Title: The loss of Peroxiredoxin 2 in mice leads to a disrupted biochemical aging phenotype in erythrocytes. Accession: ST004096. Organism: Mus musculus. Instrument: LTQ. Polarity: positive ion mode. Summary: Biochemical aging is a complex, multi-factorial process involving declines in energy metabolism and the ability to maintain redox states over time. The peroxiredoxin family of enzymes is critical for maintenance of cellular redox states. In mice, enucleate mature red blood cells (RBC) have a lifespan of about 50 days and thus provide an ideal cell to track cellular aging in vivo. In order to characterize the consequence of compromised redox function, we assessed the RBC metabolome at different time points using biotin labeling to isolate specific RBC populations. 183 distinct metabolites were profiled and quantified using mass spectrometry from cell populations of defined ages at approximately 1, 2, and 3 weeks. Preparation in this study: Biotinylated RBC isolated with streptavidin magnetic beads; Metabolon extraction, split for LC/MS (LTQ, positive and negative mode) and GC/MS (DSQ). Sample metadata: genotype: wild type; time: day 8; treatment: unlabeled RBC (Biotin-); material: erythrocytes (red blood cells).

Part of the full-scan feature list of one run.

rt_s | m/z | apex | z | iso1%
333 | 518.3 | 1.5e6 | 1 | 29
333 | 756.5 | 8.9e5 | 1 | 36
333 | 464.1 | 6.1e5 | 1 | 35
333 | 680.0 | 5.5e5 | 1 | 52
333 | 828.5 | 4.6e5 | 1 | 45
333 | 469.4 | 3.6e5 | - | -
333 | 725.5 | 3.6e5 | 1 | 38
333 | 685.5 | 2.5e5 | 1 | 53
333 | 836.6 | 2.4e5 | 1 | 56
333 | 768.6 | 2.2e5 | 1 | 49
333 | 833.5 | 2.0e5 | - | -
333 | 832.3 | 1.7e5 | - | -
333 | 766.4 | 1.2e5 | 1 | 78
333 | 816.6 | 1.0e5 | 1 | 70
333 | 496.4 | 1.3e6 | 1 | 26
333 | 340.2 | 1.7e5 | 1 | 35
333 | 391.1 | 1.5e5 | - | -
333 | 243.3 | 1.2e5 | - | -
334 | 356.2 | 1.7e5 | 1 | 30
334 | 454.1 | 1.5e5 | - | -
334 | 484.1 | 1.0e5 | - | -
334 | 442.2 | 2.5e6 | 1 | 31
334 | 447.4 | 4.5e5 | 1 | 29
334 | 425.3 | 1.4e5 | - | -
335 | 522.4 | 1.9e5 | - | -
335 | 806.5 | 3.3e5 | 1 | 54
336 | 703.4 | 9.1e5 | 1 | 40
337 | 734.5 | 9.2e5 | 1 | 41
338 | 456.2 | 1.2e7 | 1 | 26
338 | 461.4 | 1.9e6 | 1 | 29
338 | 439.2 | 1.2e6 | 1 | 33
338 | 898.3 | 3.5e5 | 1 | 62
338 | 497.9 | 2.5e5 | 1 | 33
338 | 731.5 | 8.6e4 | - | -
339 | 899.0 | 2.0e5 | - | -
339 | 892.8 | 9.1e4 | - | -
339 | 752.6 | 1.1e5 | - | -
339 | 752.3 | 9.4e4 | - | -
340 | 330.0 | 2.1e5 | 1 | 29
341 | 419.2 | 1.2e5 | 1 | 38
341 | 417.4 | 1.9e5 | - | -
341 | 826.6 | 1.4e5 | 1 | 68
341 | 825.6 | 1.3e5 | - | -
341 | 426.1 | 1.2e5 | 1 | 31
341 | 824.4 | 1.1e5 | - | -
341 | 411.9 | 1.1e5 | - | -
341 | 431.4 | 9.3e4 | 1 | 47
341 | 418.4 | 9.2e4 | - | -
342 | 563.4 | 6.2e5 | 1 | 41
342 | 754.5 | 2.0e5 | 1 | 59
342 | 781.8 | 1.8e5 | - | -
342 | 732.5 | 1.8e5 | 1 | 62
342 | 729.5 | 1.3e5 | 1 | 44
343 | 470.2 | 4.1e6 | 1 | 25
343 | 475.4 | 9.3e5 | 1 | 29
343 | 453.2 | 2.5e5 | - | -
343 | 832.4 | 1.5e5 | 1 | 66
343 | 454.2 | 1.3e5 | - | -
343 | 482.2 | 1.1e5 | 1 | 27
343 | 751.5 | 9.8e4 | - | -
343 | 760.5 | 7.1e5 | 1 | 48
343 | 805.5 | 1.8e5 | - | -
344 | 794.4 | 1.2e5 | - | -
344 | 795.4 | 1.0e5 | 1 | 49
344 | 524.4 | 1.0e5 | 1 | 27
345 | 548.1 | 3.0e5 | 1 | 41
346 | 804.5 | 3.8e5 | - | -
346 | 839.6 | 1.3e5 | 1 | 78
347 | 440.1 | 1.0e5 | - | -
347 | 782.5 | 1.7e6 | 1 | 41
347 | 370.1 | 1.1e5 | - | -
348 | 868.7 | 1.0e5 | - | -
348 | 484.2 | 2.8e6 | 1 | 28
348 | 489.4 | 4.4e5 | 1 | 25
348 | 526.0 | 1.2e5 | 1 | 30
348 | 467.2 | 1.0e5 | 1 | 36
350 | 181.0 | 1.1e5 | - | -
350 | 812.5 | 1.4e5 | - | -
351 | 370.0 | 3.6e5 | 1 | 23
351 | 810.6 | 7.5e5 | 1 | 59
352 | 832.5 | 4.3e5 | 1 | 43
352 | 808.5 | 3.2e5 | 1 | 83
352 | 830.5 | 2.0e5 | 1 | 56
353 | 768.4 | 1.8e5 | 1 | 52
353 | 498.2 | 2.2e5 | 1 | 32
354 | 391.1 | 1.2e6 | 1 | 24
354 | 797.5 | 3.1e5 | 1 | 36
354 | 413.3 | 2.4e5 | 1 | 30
354 | 802.9 | 2.1e5 | 1 | 26
354 | 407.5 | 1.8e5 | - | -
354 | 796.4 | 1.3e5 | - | -
356 | 758.5 | 2.1e6 | 1 | 41
357 | 780.5 | 4.3e5 | 1 | 45
359 | 418.4 | 2.8e5 | - | -
360 | 806.7 | 1.2e7 | 1 | 22
360 | 810.2 | 1.8e6 | - | -
360 | 705.5 | 2.0e5 | 1 | 46
360 | 495.7 | 1.4e5 | - | -
360 | 811.0 | 8.8e6 | 1 | 47
360 | 411.6 | 2.9e6 | 1 | 18
360 | 762.6 | 2.2e6 | 1 | 43
360 | 454.0 | 9.9e5 | 1 | 27
360 | 818.9 | 1.5e5 | - | -
360 | 796.5 | 1.1e5 | 1 | 64
361 | 805.3 | 3.8e7 | - | -
361 | 395.1 | 3.1e7 | 1 | 25
361 | 802.8 | 8.7e5 | - | -
361 | 409.3 | 4.4e5 | - | -
361 | 620.4 | 1.1e5 | - | -
361 | 800.6 | 9.8e4 | - | -
361 | 748.5 | 8.9e4 | 1 | 44
361 | 836.4 | 8.3e4 | 1 | 43
361 | 410.6 | 1.5e6 | - | -
361 | 784.5 | 1.4e6 | 1 | 51
361 | 409.7 | 4.9e5 | - | -
361 | 801.5 | 1.5e5 | - | -
361 | 426.1 | 8.3e4 | - | -
361 | 786.6 | 1.1e6 | 1 | 68
361 | 826.6 | 3.0e5 | 1 | 67
361 | 825.7 | 2.1e5 | - | -
361 | 408.5 | 1.6e5 | - | -
362 | 417.4 | 9.8e5 | - | -
362 | 453.2 | 1.5e5 | - | -
363 | 512.2 | 1.3e5 | 1 | 41
364 | 825.7 | 1.9e5 | 1 | 29
366 | 161.0 | 1.4e5 | - | -
366 | 819.5 | 1.3e5 | 1 | 40
366 | 208.0 | 1.1e5 | - | -
366 | 409.1 | 6.1e5 | 1 | 33
366 | 176.1 | 1.1e5 | - | -
367 | 174.9 | 4.8e5 | - | -
367 | 204.7 | 4.0e5 | - | -
367 | 206.7 | 2.3e5 | - | -
367 | 172.9 | 7.7e5 | - | -
367 | 198.8 | 2.9e5 | - | -
367 | 177.0 | 2.9e5 | - | -
367 | 204.0 | 1.4e5 | - | -
368 | 394.4 | 1.9e5 | - | -
368 | 811.5 | 1.6e5 | - | -
369 | 789.5 | 1.6e5 | 1 | 38
369 | 206.0 | 1.1e5 | - | -
369 | 526.1 | 1.0e5 | - | -
369 | 766.5 | 1.5e5 | - | -
369 | 208.7 | 1.8e5 | - | -
369 | 810.7 | 1.8e5 | - | -
369 | 484.0 | 1.7e5 | 1 | 21
370 | 788.6 | 3.0e5 | - | -
371 | 194.8 | 3.5e5 | - | -
371 | 186.9 | 9.6e4 | - | -
372 | 148.9 | 5.8e5 | - | -
372 | 180.1 | 2.4e5 | - | -
372 | 412.6 | 1.1e5 | - | -
373 | 784.5 | 7.8e5 | 1 | 48
373 | 401.4 | 9.3e4 | - | -
373 | 666.3 | 3.1e5 | 1 | 35
374 | 394.5 | 1.8e5 | - | -
374 | 101.2 | 1.1e5 | - | -
374 | 180.7 | 1.2e6 | - | -
374 | 423.1 | 4.1e5 | 1 | 38
374 | 174.2 | 1.0e5 | - | -
374 | 422.4 | 9.9e4 | - | -
375 | 200.8 | 1.5e5 | - | -
375 | 166.1 | 8.8e4 | - | -
375 | 354.2 | 7.9e5 | 1 | 22
375 | 853.4 | 2.5e5 | 1 | 66
375 | 828.8 | 2.1e5 | 1 | 68
375 | 857.5 | 1.7e5 | - | -
375 | 391.1 | 1.6e5 | 1 | 32
375 | 858.9 | 1.5e5 | 1 | 34
375 | 441.3 | 1.2e5 | - | -
375 | 419.1 | 1.5e6 | 1 | 27
375 | 435.5 | 2.9e5 | 1 | 39
375 | 167.0 | 1.4e5 | - | -
376 | 196.8 | 2.2e5 | - | -
376 | 852.7 | 2.1e5 | - | -
376 | 155.1 | 8.7e4 | - | -
376 | 853.9 | 2.8e5 | - | -
376 | 829.3 | 2.7e5 | - | -
376 | 434.4 | 1.7e5 | - | -
376 | 827.3 | 1.4e5 | - | -
377 | 417.3 | 4.4e5 | - | -
377 | 359.3 | 3.7e5 | 1 | 17
377 | 824.6 | 1.7e5 | - | -
377 | 828.3 | 1.7e5 | - | -
377 | 805.3 | 1.6e5 | - | -
377 | 835.1 | 1.5e5 | 1 | 69
377 | 431.4 | 1.4e5 | - | -
377 | 810.0 | 1.3e5 | - | -
377 | 433.0 | 9.4e4 | - | -
377 | 426.1 | 8.7e4 | - | -
377 | 827.6 | 8.6e4 | - | -
377 | 164.9 | 4.8e5 | - | -
377 | 163.1 | 8.3e4 | - | -
378 | 102.2 | 3.2e5 | - | -
378 | 812.4 | 8.9e4 | - | -
380 | 336.8 | 1.8e5 | - | -
381 | 172.1 | 8.8e4 | - | -
381 | 198.1 | 1.4e5 | - | -
381 | 169.1 | 1.3e5 | - | -
381 | 182.0 | 1.1e5 | - | -
